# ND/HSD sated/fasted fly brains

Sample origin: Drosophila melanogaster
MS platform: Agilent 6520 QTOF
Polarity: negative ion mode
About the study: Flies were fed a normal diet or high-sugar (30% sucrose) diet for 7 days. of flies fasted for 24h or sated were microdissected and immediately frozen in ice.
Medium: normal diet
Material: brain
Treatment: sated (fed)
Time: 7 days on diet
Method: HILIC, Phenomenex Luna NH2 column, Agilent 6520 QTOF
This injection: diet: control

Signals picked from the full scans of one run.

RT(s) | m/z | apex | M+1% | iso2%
672 | 758.827 | 2.6e3 | - | -
672 | 421.983 | 2.1e3 | - | -
672 | 670.882 | 2.1e3 | - | -
672 | 813.794 | 1.2e3 | - | -
673 | 648.919 | 2.9e3 | - | -
673 | 684.837 | 2.3e3 | - | -
673 | 846.764 | 1.6e3 | - | -
674 | 298.967 | 3.6e3 | - | -
674 | 646.843 | 3.1e3 | - | -
674 | 842.793 | 3.0e3 | 41 | -
674 | 342.974 | 2.9e3 | - | -
674 | 656.793 | 2.9e3 | - | -
674 | 626.882 | 2.4e3 | - | -
674 | 728.877 | 2.3e3 | - | -
674 | 214.091 | 2.1e3 | - | -
674 | 588.886 | 1.8e3 | - | -
674 | 742.791 | 1.7e3 | - | -
674 | 544.882 | 1.6e3 | - | -
674 | 505.981 | 1.6e3 | - | -
674 | 686.821 | 1.3e3 | - | -
674 | 988.680 | 1.1e3 | - | -
675 | 236.109 | 3.4e3 | - | -
675 | 786.830 | 2.4e3 | - | -
675 | 602.846 | 2.2e3 | - | -
675 | 176.087 | 2.1e3 | - | -
675 | 788.832 | 1.7e3 | - | -
675 | 258.091 | 1.7e3 | - | -
675 | 186.080 | 1.5e3 | - | -
675 | 171.070 | 1.5e3 | - | -
675 | 703.217 | 1.5e3 | - | -
675 | 563.926 | 1.5e3 | - | -
675 | 458.936 | 1.4e3 | - | -
675 | 1000.923 | 1.4e3 | - | -
676 | 564.928 | 3.6e3 | - | -
676 | 482.931 | 3.1e3 | - | -
676 | 624.871 | 2.5e3 | - | -
676 | 924.771 | 2.5e3 | - | -
676 | 720.780 | 1.4e3 | - | -
677 | 736.790 | 3.6e3 | - | -
677 | 540.890 | 3.4e3 | - | -
